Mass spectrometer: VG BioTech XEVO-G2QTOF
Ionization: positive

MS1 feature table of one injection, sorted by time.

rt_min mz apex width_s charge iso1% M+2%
8.95 110.020 4.2e2 3 - - -
8.95 184.985 4.1e2 2 - - -
8.96 275.206 3.3e2 2 - - -
8.97 275.203 4.2e2 1 - - -
9.00 90.507 3.3e2 2 - - -
9.01 184.988 3.8e2 1 - - -
9.03 90.507 4.7e2 1 - - -
9.05 279.093 4.3e2 1 - - -
9.06 184.984 5.5e2 1 - - -
9.08 776.472 3.4e2 1 - - -
9.08 497.217 4.4e2 1 2 54 -
9.08 158.962 3.5e2 1 - - -
9.09 112.018 7.4e2 2 - - -
9.09 614.404 8.0e2 1 - - -
9.09 158.960 3.3e2 1 - - -
9.10 775.468 7.0e2 2 - - -
9.10 497.215 3.5e2 1 - - -
9.11 110.023 3.6e2 1 - - -
9.12 259.203 4.7e2 1 - - -
9.12 111.521 4.1e2 1 - - -
9.12 184.989 3.7e2 2 - - -
9.12 184.984 4.3e2 2 - - -
9.13 352.255 4.0e2 3 - - -
9.14 641.441 3.6e2 1 - - -
9.15 110.019 4.7e2 1 - - -
9.16 149.132 3.6e2 1 - - -
9.16 613.397 3.3e2 1 - - -
9.17 494.330 4.3e2 1 - - -
9.17 135.117 4.6e2 1 - - -
9.18 141.984 3.5e2 2 - - -
9.18 423.273 9.8e2 2 - - -
9.18 110.020 3.9e2 1 - - -
9.20 90.507 4.2e2 1 - - -
9.23 479.294 4.1e2 1 - - -
9.24 351.249 4.1e2 2 - - -
9.26 479.296 4.3e2 1 - - -
9.26 338.283 3.6e2 1 - - -
9.27 184.074 4.1e2 1 - - -
9.28 158.962 4.2e2 5 - - -
9.29 522.346 3.4e2 2 - - -
9.31 219.171 3.4e2 1 - - -
9.31 111.521 3.5e2 2 - - -
9.32 116.070 3.4e2 1 - - -
9.32 219.172 4.4e2 1 - - -
9.32 219.176 6.1e2 4 - - -
9.33 440.286 3.4e2 1 - - -
9.34 353.263 3.7e2 1 - - -
9.35 261.223 4.3e2 3 1 26 -
9.35 353.269 8.3e2 3 - - -
9.38 90.506 3.6e2 1 - - -
9.38 482.325 6.7e2 3 1 26 -
9.38 293.216 3.9e2 2 - - -
9.38 353.264 4.6e2 0 1 22 -
9.40 110.020 3.3e2 2 - - -
9.41 158.964 3.4e2 2 - - -
9.41 482.330 4.0e2 1 - - -
9.42 597.402 3.7e2 1 - - -
9.42 184.985 4.0e2 1 - - -
9.43 328.079 3.6e2 2 - - -
9.43 293.213 5.1e2 1 - - -
9.43 342.330 5.4e2 2 - - -
9.43 337.283 3.4e2 2 - - -
9.43 90.508 4.4e2 0 - - -
9.44 480.296 3.5e2 3 - - -
9.44 276.210 3.6e2 1 - - -
9.46 276.205 5.9e2 3 - - -
9.46 337.277 5.0e2 3 - - -
9.46 293.209 4.7e2 2 - - -
9.46 141.983 3.9e2 1 - - -
9.46 293.212 7.2e2 2 1 21 -
9.47 326.386 5.7e2 1 - - -
9.47 327.075 4.6e2 1 - - -
9.47 460.284 6.8e2 1 - - -
9.47 337.267 3.4e2 1 - - -
9.47 112.015 4.5e2 1 - - -
9.47 276.202 4.5e2 1 - - -
9.47 452.231 4.0e2 2 - - -
9.47 184.986 5.8e2 6 - - -
9.48 327.383 3.7e2 3 - - -
9.48 342.333 5.2e2 1 - - -
9.49 293.218 4.4e2 1 - - -
9.49 479.283 4.3e2 1 - - -
9.49 412.209 6.2e2 3 1 39 -
9.50 555.292 5.7e2 1 - - -
9.50 452.243 8.5e2 1 - - -
9.50 141.985 4.5e2 1 - - -
9.50 293.209 3.7e2 1 - - -
9.51 412.212 6.5e2 1 - - -
9.51 184.983 4.0e2 1 - - -
9.52 522.336 6.1e2 1 - - -
9.52 139.984 4.8e2 1 - - -
9.52 313.273 3.3e2 2 - - -
9.53 555.296 9.6e2 1 1 28 -
9.54 555.284 6.0e2 1 - - -
9.54 313.267 3.6e2 1 - - -
9.55 275.199 5.5e2 2 - - -
9.55 641.438 4.9e2 1 - - -
9.55 111.520 3.7e2 1 - - -
9.55 261.221 4.3e2 1 - - -
9.55 90.509 3.8e2 1 - - -
9.55 313.277 3.8e2 1 - - -
9.55 353.266 5.5e2 3 - - -
9.56 555.295 6.9e2 1 1 37 -
9.56 326.379 3.7e2 1 - - -
9.57 184.986 5.4e2 2 - - -
9.57 141.985 3.6e2 1 - - -
9.57 275.203 4.9e2 1 - - -
9.57 110.020 4.1e2 1 - - -
9.57 555.293 7.3e2 6 - - -
9.58 90.507 4.0e2 1 - - -
9.58 139.988 9.4e2 8 - - -
9.59 337.273 3.4e2 3 - - -
9.60 357.160 3.7e2 1 - - -
9.60 356.159 3.9e2 3 - - -
9.60 353.265 3.4e2 1 - - -
9.62 475.327 4.5e2 1 - - -
9.64 331.289 7.1e2 1 - - -
9.64 312.264 4.0e2 3 - - -
9.64 279.230 7.0e2 1 - - -
9.66 111.521 3.6e2 1 - - -
9.66 337.269 3.7e2 1 - - -
9.66 139.987 7.4e2 1 - - -
9.67 555.298 4.6e2 1 - - -
9.68 279.233 8.8e2 3 - - -
9.69 184.985 5.8e2 1 - - -
9.69 141.984 4.6e2 1 - - -
9.69 280.237 3.6e2 1 - - -
9.70 555.293 5.5e2 2 - - -
9.70 313.271 7.6e2 1 - - -
9.70 90.507 4.9e2 1 - - -
9.70 110.020 3.6e2 1 - - -
9.71 325.239 9.5e2 1 - - -
9.71 215.180 9.4e2 4 - - -
9.72 454.300 5.3e2 2 - - -
9.72 325.250 3.6e2 1 - - -
9.72 312.262 5.0e2 1 - - -
9.72 139.988 7.8e2 5 - - -
9.72 135.116 3.8e2 1 - - -
9.73 307.229 6.7e2 2 - - -
9.73 307.225 6.2e2 2 - - -
9.73 555.298 5.7e2 1 - - -
9.74 454.292 5.7e2 3 - - -
9.74 141.984 4.1e2 1 - - -
9.75 313.279 5.4e2 1 - - -
9.75 325.245 4.4e2 1 - - -
9.75 511.249 5.0e2 1 - - -
9.76 511.232 6.7e2 1 - - -
9.76 743.463 3.3e2 1 - - -
9.76 497.341 8.3e2 3 - - -
9.76 184.073 3.7e2 1 - - -
9.76 512.241 4.7e2 1 - - -
9.77 511.741 6.6e2 2 1 43 -
9.77 581.425 4.4e2 3 - - -
9.77 111.523 3.9e2 1 - - -
9.78 275.200 3.9e2 2 - - -
9.78 365.264 4.8e2 1 - - -
9.78 966.546 3.6e2 2 - - -
9.78 673.349 4.2e2 1 - - -
9.78 275.204 3.4e2 1 - - -
9.78 1003.494 4.3e2 2 - - -
9.78 994.493 4.0e2 1 - - -
9.79 994.014 4.6e2 1 - - -
9.79 511.733 5.7e2 1 - - -
9.79 512.240 9.6e2 2 - - -
9.79 966.555 5.6e2 1 1 48 -
9.79 141.982 3.6e2 1 - - -
9.79 349.124 3.4e2 1 1 27 -
9.80 349.132 7.4e2 3 - - -
9.80 349.237 4.7e2 1 - - -
9.80 673.341 4.1e2 2 1 46 -
9.80 806.496 3.4e2 1 - - -
9.80 982.576 6.0e2 2 - - -
9.80 993.500 4.1e2 1 1 100 -
9.80 965.576 4.1e2 1 - - -
9.80 624.456 3.6e2 0 - - -
9.81 365.269 5.9e2 2 - - -
9.81 673.326 3.3e2 1 - - -
9.81 512.746 4.4e2 2 - - -
9.81 349.137 4.1e2 1 - - -
9.82 351.151 4.0e2 2 - - -
9.82 965.545 7.3e2 1 - - -
9.83 336.263 3.5e2 2 - - -
9.83 278.218 7.2e2 1 - - -
9.83 349.127 3.5e2 1 - - -
9.83 259.207 7.0e2 2 - - -
9.83 496.340 5.6e2 1 - - -
9.84 511.234 5.7e2 1 - - -
9.84 642.465 4.2e2 1 - - -
9.85 311.259 7.1e2 0 - - -
9.85 351.145 5.6e2 1 - - -
9.85 803.486 4.3e2 1 - - -
9.85 141.983 4.8e2 5 - - -
9.85 803.509 4.5e2 0 - - -
9.85 110.021 3.5e2 1 - - -
9.85 135.115 5.2e2 4 - - -
9.85 335.271 3.8e2 2 - - -
9.86 234.194 6.6e2 4 - - -
9.86 311.257 6.0e2 3 - - -
9.86 304.261 5.2e2 1 - - -
9.86 307.234 3.9e2 1 - - -
9.86 313.267 3.7e2 1 - - -
9.86 187.149 3.4e2 1 - - -
9.86 149.133 4.8e2 2 - - -
9.86 304.266 5.0e2 2 - - -
9.86 205.197 5.0e2 2 - - -
9.87 135.119 5.4e2 4 - - -
9.89 295.229 3.9e2 3 - - -
9.90 304.258 5.1e2 3 - - -
9.90 179.144 7.5e2 4 - - -
9.90 179.142 7.9e2 4 - - -
9.91 304.266 4.2e2 2 - - -
9.91 356.155 5.6e2 1 - - -
9.92 110.019 3.3e2 1 - - -
9.92 111.522 4.8e2 0 - - -
9.92 278.215 3.4e2 1 - - -
9.93 184.986 6.0e2 3 - - -
9.93 90.507 4.0e2 1 - - -
9.94 130.049 3.9e2 1 - - -
9.94 311.255 3.4e2 1 - - -
9.94 271.984 3.7e2 1 - - -
9.95 393.239 4.6e2 3 1 31 -
9.96 907.555 3.6e2 1 - - -
9.96 416.188 3.6e2 1 - - -
9.96 780.550 4.2e2 3 - - -
9.96 615.416 6.2e2 1 - - -
9.96 314.274 6.0e2 2 - - -
9.96 797.446 4.2e2 2 - - -
9.96 277.218 3.5e2 0 - - -
9.97 820.505 4.0e2 2 - - -
9.97 792.495 3.7e2 1 1 39 -
9.97 775.457 8.8e2 3 - - -
9.97 815.426 4.5e2 0 - - -
9.97 416.199 4.2e2 1 - - -
9.97 483.264 3.7e2 1 - - -
9.98 797.434 4.1e2 1 - - -
9.98 792.483 4.0e2 1 - - -
9.98 908.580 3.6e2 1 - - -
9.98 314.278 6.6e2 1 - - -
9.98 792.492 4.9e2 1 1 29 -
9.98 569.343 3.4e2 1 - - -
9.98 949.632 6.7e2 0 1 43 -
9.98 907.577 5.1e2 3 - - -
9.99 111.523 4.0e2 1 - - -
9.99 478.326 7.7e2 1 - - -
9.99 615.415 9.5e2 2 - - -
9.99 820.522 8.1e2 3 1 41 -
9.99 297.148 8.6e2 1 - - -
9.99 499.346 7.0e2 2 - - -
9.99 525.294 4.0e2 1 - - -
10.00 775.443 4.1e2 1 - - -
10.00 524.801 5.0e2 2 - - -
10.00 950.619 4.4e2 2 - - -
10.00 90.506 3.5e2 1 - - -
10.00 949.633 5.8e2 1 - - -
10.00 184.073 4.5e2 3 - - -
10.00 949.607 4.9e2 1 - - -
10.00 1271.802 3.4e2 2 - - -
10.01 110.020 4.7e2 1 - - -
10.01 316.022 3.8e2 0 - - -
10.01 296.152 3.5e2 1 - - -
10.01 240.099 6.6e2 3 - - -
10.01 534.299 4.4e2 2 - - -
10.01 277.180 3.7e2 2 - - -
10.02 534.290 3.4e2 2 - - -
10.02 297.145 6.4e2 3 - - -
10.02 297.649 4.2e2 2 - - -
10.03 499.354 8.4e2 1 - - -
10.03 298.145 4.0e2 2 2 30 -
10.03 524.798 6.3e2 1 - - -
10.03 522.351 4.6e2 2 1 20 -
10.03 499.343 6.1e2 1 - - -
10.03 314.031 4.3e2 1 - - -
10.04 277.213 3.5e2 1 - - -
10.04 478.334 3.6e2 1 - - -
10.04 186.985 3.3e2 0 - - -
10.05 626.446 4.9e2 1 - - -
10.05 223.992 4.7e2 1 - - -
10.06 140.995 3.3e2 2 - - -
10.06 295.227 6.3e2 3 - - -
10.06 780.549 4.5e2 1 1 43 29
10.06 337.275 3.3e2 4 - - -
10.06 141.984 3.9e2 4 - - -
10.07 780.565 3.3e2 2 - - -
10.07 278.221 7.7e2 3 - - -
10.07 522.359 7.0e2 2 1 25 -
10.08 626.456 7.1e2 2 - - -
10.08 787.506 5.3e2 1 - - -
10.08 454.291 3.9e2 1 - - -
10.09 223.988 4.8e2 1 - - -
10.09 503.237 5.0e2 1 - - -
10.09 626.451 5.0e2 2 - - -
10.10 111.522 4.8e2 2 - - -
10.10 780.546 3.9e2 1 - - -
10.11 90.508 4.5e2 1 - - -
10.11 141.981 4.2e2 2 - - -
10.11 178.992 3.4e2 2 - - -
10.12 454.294 5.7e2 1 - - -
10.12 141.985 4.8e2 2 - - -
10.12 625.434 4.1e2 1 - - -
10.14 116.071 3.7e2 2 - - -
10.14 496.349 3.7e2 1 - - -
10.14 322.270 3.5e2 1 1 21 -
10.15 184.988 6.3e2 1 - - -
10.16 223.985 3.3e2 1 - - -
10.16 141.983 5.2e2 3 - - -
10.17 110.020 3.7e2 1 - - -
10.17 139.988 9.2e2 9 - - -
10.17 778.545 3.6e2 1 - - -
10.18 277.216 6.5e2 2 - - -
10.19 780.554 5.0e2 2 - - -
10.19 223.987 4.2e2 1 - - -
10.19 480.301 8.0e2 1 1 48 -
10.20 111.521 3.6e2 2 - - -
10.20 597.413 3.5e2 1 - - -
10.21 186.981 3.4e2 2 - - -
10.21 184.986 6.7e2 5 - - -
10.21 597.425 4.0e2 2 - - -
10.21 496.334 3.3e2 1 - - -
10.22 223.989 4.8e2 4 - - -
10.24 110.021 3.4e2 1 - - -
10.24 579.402 3.4e2 1 - - -
10.25 313.272 3.5e2 1 - - -
10.25 780.540 3.3e2 1 - - -
10.25 598.425 3.6e2 2 - - -
10.26 597.416 8.1e2 3 - - -
10.26 111.524 3.9e2 1 - - -
10.26 522.362 5.3e2 1 - - -
10.27 130.048 3.6e2 1 - - -
10.28 771.500 7.3e2 3 1 36 -
10.28 111.520 4.7e2 1 - - -
10.28 933.581 3.7e2 1 - - -
10.28 934.571 3.3e2 3 - - -
10.28 182.963 3.3e2 1 - - -
10.29 771.515 8.4e2 1 - - -
10.29 495.245 5.4e2 2 - - -
10.29 223.991 4.0e2 1 - - -
10.29 331.284 3.9e2 2 - - -
10.29 772.511 4.3e2 1 - - -
10.30 279.096 3.3e2 1 - - -
10.30 364.290 3.6e2 1 - - -
10.30 90.507 5.2e2 2 - - -
10.30 933.553 4.4e2 3 - - -
10.31 610.446 3.4e2 1 - - -
10.31 780.534 3.5e2 1 - - -
10.32 401.288 8.8e2 2 - - -
10.32 184.987 6.3e2 3 - - -
10.32 239.238 3.9e2 1 - - -
10.32 780.543 3.6e2 2 - - -
10.32 609.441 4.1e2 1 - - -
10.32 140.996 3.9e2 2 - - -
10.33 90.509 3.8e2 1 - - -
10.35 195.993 3.6e2 1 - - -
10.36 111.521 4.1e2 0 - - -
10.36 141.983 5.1e2 5 - - -
10.38 90.507 5.2e2 2 - - -
10.41 781.557 4.0e2 3 - - -
10.41 110.021 3.5e2 3 - - -
10.42 279.093 3.6e2 1 - - -
10.42 309.118 6.6e2 1 - - -
10.42 123.118 3.5e2 0 - - -
10.43 309.122 6.3e2 1 - - -
10.43 233.190 4.1e2 1 - - -
10.43 215.181 3.6e2 1 - - -
10.44 111.521 5.0e2 2 - - -
10.44 778.544 3.8e2 1 - - -
10.44 156.990 3.6e2 1 - - -
10.44 309.114 6.0e2 1 - - -
10.44 548.372 6.0e2 2 - - -
10.45 90.507 5.6e2 1 - - -
10.45 743.483 3.6e2 1 - - -
10.46 251.195 3.6e2 1 - - -
10.46 581.433 3.5e2 1 - - -
10.46 780.552 6.8e2 6 - - -
10.46 182.962 3.6e2 1 - - -
10.47 510.348 4.4e2 1 - - -
10.48 447.253 3.7e2 1 - - -
10.48 510.368 5.8e2 1 - - -
10.48 447.245 3.5e2 1 - - -
10.48 780.563 4.8e2 1 - - -
10.48 140.995 3.4e2 3 - - -
10.49 311.258 4.3e2 1 - - -
10.49 111.522 3.7e2 2 - - -
10.50 182.964 3.7e2 1 - - -
10.50 130.049 3.3e2 2 - - -
10.51 778.535 3.4e2 1 - - -
10.51 110.021 4.3e2 2 - - -
10.51 178.994 3.4e2 2 - - -
10.51 184.983 6.5e2 1 - - -
10.52 510.348 4.3e2 1 - - -
10.52 641.432 5.9e2 1 - - -
10.52 141.983 4.6e2 1 - - -
10.53 195.993 3.3e2 1 - - -
10.53 642.439 6.4e2 0 - - -
10.53 780.554 7.0e2 2 - - -
10.54 643.444 3.6e2 2 - - -
10.54 178.990 3.8e2 10 - - -
10.54 642.456 7.7e2 1 1 33 14
10.54 112.520 3.9e2 2 - - -
10.55 623.435 6.3e2 1 - - -
10.55 430.210 3.5e2 1 2 48 -
